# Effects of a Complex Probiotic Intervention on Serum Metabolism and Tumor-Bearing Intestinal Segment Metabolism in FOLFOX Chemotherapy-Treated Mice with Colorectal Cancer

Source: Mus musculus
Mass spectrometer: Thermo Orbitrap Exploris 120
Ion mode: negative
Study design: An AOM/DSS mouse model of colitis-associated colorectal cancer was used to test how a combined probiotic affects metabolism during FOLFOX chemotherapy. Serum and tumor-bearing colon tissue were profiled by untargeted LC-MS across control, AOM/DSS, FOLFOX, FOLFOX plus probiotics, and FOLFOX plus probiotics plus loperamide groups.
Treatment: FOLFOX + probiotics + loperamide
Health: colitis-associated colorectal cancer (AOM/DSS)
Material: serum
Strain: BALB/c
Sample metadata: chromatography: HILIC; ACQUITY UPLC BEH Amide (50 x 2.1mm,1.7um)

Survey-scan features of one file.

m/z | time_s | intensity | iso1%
423.164 | 40 | 5.0e5 | -
379.196 | 40 | 4.8e5 | -
487.343 | 40 | 4.8e5 | -
859.531 | 40 | 4.4e5 | -
223.045 | 40 | 3.9e5 | -
855.499 | 40 | 3.1e5 | -
103.003 | 41 | 1.9e6 | -
461.310 | 41 | 1.4e6 | 32
186.055 | 41 | 1.3e6 | -
270.170 | 41 | 1.2e6 | -
369.299 | 41 | 1.1e6 | -
984.624 | 41 | 9.6e5 | 77
871.687 | 41 | 8.4e5 | 45
926.608 | 41 | 7.8e5 | 56
337.149 | 41 | 7.5e5 | -
229.143 | 41 | 6.8e5 | -
900.593 | 41 | 6.0e5 | -
281.050 | 41 | 6.0e5 | -
509.322 | 41 | 5.9e5 | -
942.579 | 41 | 5.9e5 | -
497.274 | 41 | 5.8e5 | -
665.388 | 41 | 5.7e5 | -
1012.655 | 41 | 4.7e5 | -
403.159 | 41 | 4.2e5 | -
265.040 | 41 | 4.1e5 | -
860.605 | 41 | 3.8e5 | 57
187.133 | 42 | 1.6e6 | -
263.043 | 42 | 1.1e6 | -
228.027 | 42 | 5.9e5 | -
331.077 | 42 | 5.1e5 | -
425.180 | 42 | 4.7e5 | -
901.543 | 42 | 4.5e5 | -
435.221 | 42 | 3.6e5 | -
185.017 | 42 | 3.4e5 | -
511.304 | 42 | 3.4e5 | -
269.138 | 42 | 2.5e5 | -
375.252 | 42 | 1.9e6 | 24
255.159 | 42 | 1.6e6 | 18
116.928 | 42 | 1.2e6 | -
247.133 | 42 | 1.1e6 | -
